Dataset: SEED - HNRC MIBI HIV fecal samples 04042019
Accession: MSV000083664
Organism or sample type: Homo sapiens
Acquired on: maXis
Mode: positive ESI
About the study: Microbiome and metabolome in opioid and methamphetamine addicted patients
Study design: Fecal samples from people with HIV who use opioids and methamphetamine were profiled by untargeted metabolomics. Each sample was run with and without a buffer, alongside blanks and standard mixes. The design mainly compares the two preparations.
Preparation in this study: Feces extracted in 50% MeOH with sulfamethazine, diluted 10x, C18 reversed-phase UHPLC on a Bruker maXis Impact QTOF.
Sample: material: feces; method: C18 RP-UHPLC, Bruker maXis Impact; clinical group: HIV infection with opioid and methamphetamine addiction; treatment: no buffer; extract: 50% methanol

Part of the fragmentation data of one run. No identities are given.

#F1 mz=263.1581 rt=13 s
> 81.042, 849
> 84.079, 1602
> 98.973, 374
> 108.960, 1211
> 112.896, 237
> 113.027, 315
> 116.069, 306
> 122.069, 10000
> 123.071, 703
> 126.035, 534
> 128.069, 368
> 138.968, 562
> 139.999, 359
> 140.103, 256
> 142.087, 265
> 144.046, 4375
> 147.116, 265
> 154.966, 724
> 162.991, 428
> 172.974, 275
> 182.959, 693
> 183.961, 272
> 186.002, 275
> 200.967, 446
> 201.118, 412
> 202.106, 340
> 218.982, 821
> 261.134, 253

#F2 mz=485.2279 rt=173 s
> 122.094, 478
> 180.099, 4570
> 181.107, 1840
> 182.116, 1855
> 224.105, 536
> 238.121, 430
> 244.131, 679
> 247.178, 375
> 257.162, 757
> 271.179, 407
> 290.176, 569
> 294.147, 1486
> 295.156, 2167
> 296.158, 847
> 298.143, 971
> 316.177, 1399
> 317.184, 1202
> 329.183, 686
> 350.198, 1680
> 351.201, 515
> 363.206, 2313
> 364.208, 623
> 388.185, 389
> 405.215, 439
> 408.205, 750
> 423.226, 10000
> 424.229, 2532
> 425.236, 378

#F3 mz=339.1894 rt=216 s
> 83.084, 258
> 122.056, 142
> 124.073, 206
> 126.090, 424
> 136.074, 3604
> 137.076, 566
> 138.051, 147
> 150.092, 138
> 164.027, 130
> 164.069, 10000
> 165.072, 1061
> 180.100, 253
> 182.080, 1366
> 183.031, 138
> 183.083, 145
> 200.103, 147
> 292.068, 147
> 299.137, 147

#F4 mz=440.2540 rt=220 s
> 83.084, 184
> 108.079, 710
> 110.065, 158
> 121.063, 852
> 126.090, 249
> 129.102, 153
> 150.090, 532
> 166.085, 438
> 168.100, 3318
> 169.104, 272
> 177.102, 386
> 180.044, 197
> 180.099, 1146
> 194.103, 1606
> 195.111, 1115
> 196.115, 304
> 207.114, 171
> 293.183, 165
> 297.158, 875
> 298.162, 206
> 303.167, 542
> 314.162, 490
> 315.169, 5405
> 316.172, 1031
> 317.155, 326
> 320.196, 248
> 437.238, 177
> 440.253, 10000

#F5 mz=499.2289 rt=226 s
> 86.096, 512
> 126.091, 1345
> 136.074, 802
> 148.072, 533
> 164.071, 476
> 168.100, 1122
> 180.099, 1873
> 186.126, 429
> 194.116, 450
> 195.042, 471
> 195.111, 512
> 206.077, 491
> 210.091, 440
> 215.137, 481
> 291.171, 564
> 299.123, 486
> 301.158, 481
> 343.157, 740
> 345.110, 528
> 351.087, 491
> 351.130, 869
> 357.162, 574
> 374.189, 507
> 377.126, 631
> 378.146, 481
> 398.335, 429
> 497.277, 580
> 499.232, 10000

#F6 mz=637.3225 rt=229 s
> 180.100, 176
> 271.141, 168
> 343.164, 3303
> 344.171, 10000
> 345.176, 2402
> 346.178, 222
> 468.250, 306
> 469.255, 1975
> 470.263, 636
> 471.266, 113
> 510.222, 237
> 512.238, 1261
> 513.243, 407
> 611.325, 102
> 633.835, 224
> 634.342, 307
> 637.322, 4106

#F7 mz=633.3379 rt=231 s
> 89.057, 482
> 109.063, 121
> 110.069, 120
> 129.100, 170
> 133.086, 451
> 155.068, 112
> 159.088, 128
> 177.111, 267
> 180.100, 477
> 217.075, 120
> 217.103, 110
> 261.133, 244
> 274.140, 119
> 287.141, 108
> 301.150, 116
> 305.151, 209
> 344.173, 219
> 349.181, 232
> 393.208, 277
> 437.235, 316
> 481.260, 301
> 569.304, 107
> 591.305, 196
> 630.332, 1270
> 630.830, 699
> 631.340, 362
> 631.820, 133
> 633.339, 10000

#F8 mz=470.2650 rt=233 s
> 83.083, 435
> 110.069, 352
> 124.074, 555
> 126.090, 777
> 134.094, 215
> 156.075, 547
> 166.084, 2054
> 168.101, 205
> 178.083, 297
> 180.099, 1410
> 181.103, 208
> 220.098, 202
> 271.142, 258
> 273.125, 186
> 284.145, 224
> 285.158, 676
> 303.170, 347
> 319.199, 183
> 327.169, 333
> 333.142, 212
> 343.162, 389
> 344.172, 975
> 345.178, 10000
> 346.134, 284
> 346.182, 2294
> 347.187, 294
> 468.318, 355
> 470.263, 5298

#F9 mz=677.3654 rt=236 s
> 89.056, 179
> 120.079, 133
> 126.089, 186
> 133.084, 280
> 180.101, 275
> 199.094, 172
> 217.102, 187
> 261.131, 228
> 305.152, 276
> 349.185, 314
> 350.183, 131
> 393.211, 316
> 411.176, 195
> 427.174, 126
> 431.180, 199
> 437.237, 352
> 463.250, 144
> 481.252, 254
> 525.289, 220
> 532.275, 112
> 538.263, 212
> 539.287, 112
> 548.273, 119
> 569.311, 182
> 674.353, 872
> 674.859, 569
> 675.357, 548
> 677.364, 10000

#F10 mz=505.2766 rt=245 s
> 415.243, 101
> 487.266, 552
> 488.268, 151
> 503.261, 10000
> 505.276, 9316

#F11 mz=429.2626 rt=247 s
> 100.074, 3442
> 123.076, 3188
> 128.070, 4312
> 157.096, 3369
> 159.112, 3079
> 165.088, 2827
> 173.129, 3479
> 175.144, 2827
> 180.098, 6812
> 193.121, 3623
> 215.179, 4312
> 217.124, 3623
> 273.220, 6704
> 389.193, 10000
> 410.302, 3586
> 412.314, 3115

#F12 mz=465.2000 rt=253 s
> 95.085, 475
> 126.089, 698
> 138.085, 431
> 142.050, 426
> 149.133, 693
> 152.055, 373
> 159.114, 421
> 166.082, 1152
> 168.100, 1816
> 180.100, 920
> 232.102, 397
> 255.211, 455
> 266.101, 2174
> 290.098, 542
> 294.094, 644
> 297.130, 639
> 299.137, 1215
> 300.144, 537
> 344.171, 392
> 345.146, 10000
> 346.144, 402
> 406.216, 760
> 421.208, 1007
> 433.194, 809
> 444.311, 1666
> 445.312, 799
> 446.323, 1230
> 462.318, 446

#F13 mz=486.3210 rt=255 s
> 126.089, 305
> 128.069, 602
> 140.105, 164
> 150.089, 315
> 156.102, 320
> 161.131, 345
> 168.099, 585
> 180.100, 673
> 183.112, 229
> 187.112, 235
> 192.103, 168
> 197.125, 158
> 294.122, 183
> 345.140, 210
> 345.178, 242
> 359.123, 158
> 359.156, 265
> 359.193, 202
> 450.297, 450
> 454.327, 229
> 468.309, 1476
> 469.314, 396
> 470.314, 276
> 472.291, 332
> 472.343, 10000
> 473.344, 1633
> 484.297, 187
> 486.321, 9878

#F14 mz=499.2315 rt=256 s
> 110.067, 225
> 126.089, 199
> 138.092, 313
> 177.122, 206
> 180.100, 940
> 203.174, 238
> 206.118, 204
> 245.165, 261
> 251.168, 253
> 343.084, 324
> 345.146, 232
> 373.140, 261
> 374.189, 214
> 387.177, 211
> 391.139, 206
> 419.133, 261
> 438.153, 204
> 470.259, 243
> 497.250, 201
> 499.229, 10000

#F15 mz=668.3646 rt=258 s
> 120.078, 426
> 126.089, 246
> 150.091, 450
> 168.100, 464
> 180.098, 638
> 194.114, 290
> 233.126, 303
> 275.174, 2893
> 276.176, 651
> 293.190, 607
> 303.170, 300
> 317.183, 380
> 332.200, 416
> 344.165, 288
> 358.176, 256
> 358.210, 374
> 376.224, 256
> 470.266, 504
> 471.269, 376
> 523.288, 260
> 525.267, 876
> 543.283, 292
> 595.354, 437
> 624.378, 1050
> 625.378, 765
> 665.316, 1084
> 666.312, 258
> 668.365, 10000

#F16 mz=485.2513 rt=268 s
> 121.067, 239
> 126.086, 473
> 130.063, 403
> 135.077, 254
> 144.077, 305
> 150.088, 320
> 152.069, 561
> 154.084, 217
> 166.086, 234
> 168.100, 849
> 169.108, 224
> 172.075, 293
> 180.066, 242
> 180.100, 1857
> 181.100, 281
> 194.080, 1849
> 240.121, 212
> 255.207, 437
> 273.218, 598
> 275.177, 281
> 301.151, 285
> 359.161, 327
> 359.197, 259
> 382.349, 412
> 412.317, 393
> 470.262, 290
> 471.264, 239
> 485.250, 10000

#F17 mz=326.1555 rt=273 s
> 120.079, 495
> 138.090, 2129
> 176.035, 807
> 180.100, 10000
> 181.103, 2305
> 192.032, 521
> 194.046, 1582
> 212.055, 944
> 220.022, 735
> 222.044, 4387
> 223.044, 886
> 238.040, 651
> 240.053, 1986
> 241.056, 599
> 258.062, 918

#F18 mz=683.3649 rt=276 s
> 126.089, 953
> 168.098, 751
> 176.104, 811
> 178.084, 550
> 180.100, 2203
> 192.101, 1425
> 194.116, 4941
> 204.098, 2401
> 220.099, 1080
> 222.108, 506
> 264.083, 708
> 266.100, 10000
> 267.107, 1820
> 268.110, 949
> 293.185, 1242
> 303.169, 4766
> 304.171, 1499
> 319.202, 2749
> 320.201, 704
> 329.186, 866
> 347.164, 554
> 390.241, 570
> 391.182, 1539
> 392.186, 700
> 470.263, 720
> 595.345, 1140
> 596.346, 700
> 681.357, 1254

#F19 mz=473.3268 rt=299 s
> 84.079, 558
> 119.084, 1121
> 131.081, 519
> 135.116, 880
> 142.936, 667
> 147.112, 465
> 161.129, 569
> 163.074, 629
> 168.103, 591
> 173.133, 711
> 180.101, 897
> 180.137, 454
> 187.144, 623
> 201.162, 563
> 255.216, 602
> 285.178, 497
> 299.138, 421
> 438.323, 421
> 454.289, 924
> 456.346, 503
> 471.306, 1509
> 473.323, 10000

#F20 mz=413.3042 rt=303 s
> 119.084, 3228
> 121.097, 3474
> 143.083, 2837
> 147.116, 5991
> 157.101, 2979
> 159.114, 2837
> 161.131, 9150
> 173.131, 7271
> 183.118, 2766
> 219.090, 3474
> 255.209, 10000
> 273.218, 6846
> 277.133, 3049
> 395.300, 2837
> 396.316, 3901
> 398.339, 9927
> 413.306, 5073

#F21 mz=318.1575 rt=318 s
> 81.068, 363
> 83.084, 239
> 120.079, 867
> 121.086, 496
> 126.090, 226
> 138.090, 1357
> 162.088, 440
> 180.100, 10000
> 181.104, 735
> 194.043, 284
> 204.035, 391
> 206.046, 6938
> 207.050, 669
> 210.039, 377
> 218.190, 997
> 219.193, 413
> 221.116, 273
> 222.039, 427
> 224.057, 2422
> 240.054, 228
> 242.068, 534

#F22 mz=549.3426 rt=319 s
> 126.084, 431
> 134.095, 1711
> 145.101, 677
> 180.100, 10000
> 181.102, 588
> 257.164, 2688
> 258.167, 602
> 325.256, 640
> 349.144, 701
> 424.258, 512
> 547.290, 412
> 547.363, 1616

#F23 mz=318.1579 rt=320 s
> 83.083, 261
> 120.079, 1149
> 121.088, 755
> 126.089, 281
> 138.090, 963
> 162.092, 294
> 180.029, 307
> 180.100, 10000
> 181.101, 916
> 188.038, 575
> 204.031, 471
> 206.046, 5166
> 207.048, 862
> 210.040, 338
> 218.191, 568
> 224.057, 2573
> 240.057, 257
> 242.067, 525
> 316.262, 424

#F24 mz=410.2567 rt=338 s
> 109.099, 1299
> 135.114, 1316
> 145.099, 2517
> 147.115, 3623
> 148.117, 1176
> 149.130, 2622
> 159.116, 1772
> 173.132, 1342
> 187.148, 1263
> 199.145, 1526
> 201.161, 1438
> 211.146, 1772
> 213.164, 1482
> 215.177, 2439
> 309.256, 10000
> 310.258, 3762
> 325.255, 2605
> 326.254, 3518
> 327.261, 2605
> 337.253, 2351
> 353.248, 1351
> 355.262, 6665
> 356.263, 2316
> 357.281, 1316
> 372.259, 1746
> 373.269, 1982
> 392.250, 1509
> 400.239, 1263

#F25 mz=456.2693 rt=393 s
> 93.069, 483
> 121.062, 531
> 159.116, 515
> 165.090, 342
> 189.159, 314
> 201.162, 467
> 233.188, 551
> 417.231, 346
> 419.226, 390
> 453.258, 825
> 453.763, 620
> 456.268, 10000

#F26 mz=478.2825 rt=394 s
> 91.053, 263
> 121.064, 469
> 124.079, 321
> 135.075, 263
> 165.090, 874
> 203.104, 276
> 233.189, 469
> 287.149, 312
> 451.220, 389
> 475.272, 906
> 478.282, 10000

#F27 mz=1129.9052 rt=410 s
> 135.115, 164
> 149.131, 259
> 163.146, 287
> 169.120, 229
> 177.161, 234
> 181.120, 122
> 191.178, 199
> 195.136, 319
> 205.193, 131
> 209.152, 242
> 217.193, 109
> 223.168, 232
> 231.209, 109
> 235.167, 125
> 237.183, 176
> 245.225, 250
> 249.183, 270
> 263.199, 269
> 277.215, 164
> 323.273, 489
> 341.283, 1394
> 342.286, 345
> 359.293, 10000
> 360.297, 2581
> 361.300, 341
> 699.571, 173
> 735.592, 169
> 753.602, 148

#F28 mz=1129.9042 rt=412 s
> 135.114, 302
> 149.130, 411
> 163.145, 158
> 164.149, 173
> 169.122, 330
> 177.163, 184
> 183.139, 159
> 189.160, 182
> 191.180, 263
> 195.136, 737
> 205.197, 188
> 209.152, 433
> 223.167, 294
> 235.172, 240
> 245.227, 338
> 249.180, 388
> 263.197, 203
> 277.213, 246
> 323.276, 398
> 341.281, 1562
> 342.289, 208
> 359.294, 10000
> 360.296, 2095
> 361.300, 452
> 735.584, 165
> 758.539, 158

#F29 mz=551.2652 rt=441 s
> 423.259, 551
> 451.257, 1173
> 463.212, 518
> 495.236, 701
> 495.276, 1238
> 496.271, 531
> 523.272, 5137
> 524.271, 1965
> 536.245, 826
> 551.264, 10000

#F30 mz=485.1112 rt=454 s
> 263.044, 1329
> 319.109, 1177
> 375.172, 2852
> 376.177, 415
> 431.235, 404
> 464.395, 457
> 482.395, 452
> 483.343, 425
> 483.392, 494
> 485.112, 10000

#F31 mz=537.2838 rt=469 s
> 142.023, 385
> 422.242, 425
> 437.272, 766
> 497.282, 1096
> 498.284, 356
> 508.248, 443
> 509.291, 4460
> 510.292, 1313
> 522.256, 309
> 537.286, 10000

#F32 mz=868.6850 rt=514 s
> 89.059, 339
> 144.077, 231
> 155.099, 237
> 232.130, 261
> 692.663, 237
> 868.686, 10000

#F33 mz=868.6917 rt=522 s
> 133.082, 210
> 265.164, 255
> 808.659, 202
> 868.689, 10000

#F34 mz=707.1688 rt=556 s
> 207.031, 95
> 223.064, 185
> 225.043, 84
> 284.807, 132
> 285.005, 111
> 299.067, 96
> 343.013, 165
> 355.068, 185
> 356.072, 154
> 357.066, 297
> 358.066, 112
> 372.101, 96
> 431.081, 98
> 707.169, 10000

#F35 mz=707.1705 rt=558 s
> 184.889, 303
> 223.062, 322
> 300.057, 236
> 355.071, 380
> 356.075, 239
> 357.067, 453
> 707.168, 10000

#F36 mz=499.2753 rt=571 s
> 90.977, 465
> 162.904, 536
> 184.889, 1855
> 284.813, 618
> 346.787, 500
> 499.274, 10000

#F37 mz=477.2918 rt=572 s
> 80.945, 722
> 184.887, 1316
> 251.046, 1046
> 253.042, 10000
> 254.047, 520
> 307.103, 560
> 309.101, 5225
> 363.170, 641
> 365.168, 3057
> 461.266, 857

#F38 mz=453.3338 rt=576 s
> 80.947, 707
> 90.977, 513
> 184.886, 1273
> 187.035, 10000
> 188.039, 1260
> 453.335, 913

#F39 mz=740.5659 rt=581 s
> 148.004, 98
> 184.884, 163
> 216.918, 110
> 281.047, 166
> 299.063, 151
> 625.418, 136
> 737.490, 99
> 737.558, 198
> 738.555, 173
> 740.566, 10000

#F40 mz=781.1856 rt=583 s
> 223.061, 209
> 224.062, 113
> 225.057, 143
> 269.001, 96
> 281.049, 201
> 299.059, 255
> 300.053, 87
> 301.060, 91
> 342.015, 181
> 342.768, 94
> 343.016, 108
> 355.069, 367
> 356.072, 364
> 357.069, 530
> 359.027, 185
> 372.100, 119
> 374.099, 108
> 417.027, 118
> 429.087, 121
> 429.324, 111
> 430.089, 118
> 431.088, 115
> 448.117, 98
> 524.499, 175
> 779.516, 92
> 781.189, 10000

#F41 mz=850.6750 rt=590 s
> 264.271, 97
> 636.648, 60
> 655.466, 166
> 685.476, 646
> 686.477, 192
> 687.481, 80
> 850.676, 10000

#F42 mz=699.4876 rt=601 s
> 80.945, 576
> 150.013, 476
> 216.922, 565
> 226.952, 980
> 287.192, 775
> 414.304, 1179
> 427.253, 1257
> 457.267, 770
> 554.447, 482
> 578.510, 864
> 669.478, 6089
> 670.481, 2590
> 671.485, 853
> 699.489, 10000

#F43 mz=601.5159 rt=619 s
> 80.947, 255
> 184.886, 276
> 305.243, 764
> 306.247, 248
> 319.258, 726
> 601.515, 10000

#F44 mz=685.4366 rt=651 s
> 226.951, 97
> 562.510, 53
> 666.638, 59
> 685.437, 10000

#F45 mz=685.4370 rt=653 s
> 685.436, 10000
